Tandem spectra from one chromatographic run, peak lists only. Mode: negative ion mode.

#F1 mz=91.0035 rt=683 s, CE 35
52.1501 [999], 72.0643 [888], 58.9468 [777], 64.0936 [751], 69.1250 [739]

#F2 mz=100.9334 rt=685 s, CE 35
100.9332 [999], 83.9306 [376], 77.9300 [142]

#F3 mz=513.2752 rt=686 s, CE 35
78.9587 [999], 513.2748 [989], 62.9638 [865], 80.9744 [658], 419.2930 [271], 449.3038 [210], 197.0221 [94], 349.2518 [71], 167.0113 [66], 181.0270 [54], 57.0303 [30], 127.1065 [25], 489.7573 [25], 151.0164 [25]

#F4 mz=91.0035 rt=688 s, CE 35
70.6033 [999], 78.3028 [831], 78.5342 [829], 50.8959 [826], 61.4532 [821]

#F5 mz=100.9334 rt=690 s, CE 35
100.9333 [999], 83.9306 [412], 50.0118 [110]

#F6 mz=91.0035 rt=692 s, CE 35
55.3781 [999], 62.3751 [951], 74.5995 [945], 56.8412 [801]

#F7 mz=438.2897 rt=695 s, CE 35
78.9587 [999], 140.0115 [376], 377.2457 [122], 196.0377 [68], 240.2416 [43], 80.9630 [36], 198.0419 [35], 239.2379 [34], 197.0417 [30], 307.2631 [29], 241.2448 [27], 152.9959 [27]

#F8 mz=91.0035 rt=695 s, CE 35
67.0834 [999], 64.1807 [956], 54.1028 [899], 65.5315 [885], 59.6744 [865], 50.0895 [833]

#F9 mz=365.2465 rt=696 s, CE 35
297.1530 [999], 281.2490 [332], 80.9649 [324], 183.0119 [211], 199.0512 [185], 344.3701 [182]

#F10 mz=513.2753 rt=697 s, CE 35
513.2749 [999], 78.9587 [954], 62.9638 [781], 80.9744 [579], 419.2930 [206], 449.3032 [190], 349.2515 [71], 197.0219 [53], 438.2985 [51], 149.9902 [48], 149.9814 [45], 167.0109 [43], 149.9983 [39], 149.9725 [36]

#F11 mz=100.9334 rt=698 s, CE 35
100.9333 [999], 83.9306 [354], 54.8365 [117], 57.6817 [111], 52.1677 [107], 77.5798 [104], 68.5674 [104], 77.2634 [102], 62.5007 [101], 95.3340 [99], 99.2882 [91]

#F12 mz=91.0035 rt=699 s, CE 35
64.1846 [999], 58.8285 [939], 52.8205 [882], 58.8301 [873], 58.4896 [802], 77.3408 [796], 79.7108 [781], 50.7292 [775], 50.8961 [737]

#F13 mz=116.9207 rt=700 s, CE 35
99.9255 [999], 100.9256 [53], 73.0293 [35]

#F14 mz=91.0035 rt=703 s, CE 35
64.1822 [999], 79.5518 [819], 88.6976 [797], 69.8537 [773], 75.7628 [761]

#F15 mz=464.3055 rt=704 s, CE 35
78.9587 [999], 464.3050 [664], 140.0115 [301], 196.0376 [240], 197.0412 [110], 80.9631 [105], 198.0420 [90], 267.2585 [66], 142.0154 [63], 266.2573 [56], 265.2534 [48], 141.0150 [44], 152.9956 [41], 403.2522 [33]

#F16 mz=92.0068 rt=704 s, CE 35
87.8581 [999], 59.3416 [896], 70.4428 [879], 60.7857 [869]

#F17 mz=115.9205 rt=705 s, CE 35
99.9255 [999], 115.9204 [824], 83.9306 [25]

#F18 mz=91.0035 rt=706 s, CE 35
61.5220 [999], 70.3518 [988], 50.0806 [978], 69.3631 [962], 57.8716 [869], 58.2909 [859], 61.0713 [829]

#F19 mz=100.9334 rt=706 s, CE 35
100.9333 [999], 83.9306 [405], 75.8814 [68], 77.9142 [57]

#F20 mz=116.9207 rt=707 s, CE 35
99.9255 [999], 100.9256 [79], 89.0241 [21]

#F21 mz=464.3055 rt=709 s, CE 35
78.9587 [999], 464.3077 [486], 140.0114 [304], 196.0377 [176], 80.9631 [105], 198.0423 [53], 152.9953 [53], 197.0413 [51], 142.0156 [47], 265.2531 [44], 403.2575 [43], 266.2570 [42], 277.7942 [32], 384.0673 [30]

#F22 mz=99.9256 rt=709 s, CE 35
99.9256 [999], 74.0413 [400], 50.9258 [343], 62.0846 [318], 71.0746 [311]

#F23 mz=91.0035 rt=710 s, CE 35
57.4787 [999], 51.2790 [958], 66.1912 [912], 58.7600 [906], 89.0921 [890], 87.1197 [864], 55.3720 [853], 79.6650 [821]

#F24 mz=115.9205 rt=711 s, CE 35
99.9255 [999], 115.9204 [869], 83.9305 [29]

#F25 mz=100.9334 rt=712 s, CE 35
100.9333 [999], 83.9306 [391], 81.9644 [61], 89.9257 [54]

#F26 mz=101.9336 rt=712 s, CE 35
99.9254 [999], 83.9306 [941], 101.9334 [808], 84.9308 [577], 74.0090 [498]

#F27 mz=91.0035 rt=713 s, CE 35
72.8853 [999], 68.9912 [862], 51.6434 [814], 58.1548 [759], 81.1184 [736], 57.6182 [715], 62.9020 [710]

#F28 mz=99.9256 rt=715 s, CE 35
99.9257 [999], 82.0494 [234], 54.0449 [225], 62.0577 [214], 78.0054 [212]

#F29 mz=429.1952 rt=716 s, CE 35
100.9333 [999], 116.9284 [52], 172.9544 [52], 99.9255 [43], 429.1935 [32], 370.3092 [21]

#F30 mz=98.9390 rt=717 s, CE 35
82.0318 [999], 82.0367 [792], 98.9389 [757], 53.9404 [679]

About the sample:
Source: Homo sapiens
Mass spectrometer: Thermo Fusion Tribrid Orbitrap
Study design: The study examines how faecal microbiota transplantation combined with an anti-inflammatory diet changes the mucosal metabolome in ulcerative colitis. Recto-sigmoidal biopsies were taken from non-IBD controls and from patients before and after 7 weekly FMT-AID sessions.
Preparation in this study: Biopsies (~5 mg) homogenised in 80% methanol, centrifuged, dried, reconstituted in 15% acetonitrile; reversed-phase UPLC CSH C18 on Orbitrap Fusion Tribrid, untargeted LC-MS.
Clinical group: ulcerative colitis
Material: colon biopsy
Treatment: before FMT-AID
Run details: sample source: Biopsy
Study: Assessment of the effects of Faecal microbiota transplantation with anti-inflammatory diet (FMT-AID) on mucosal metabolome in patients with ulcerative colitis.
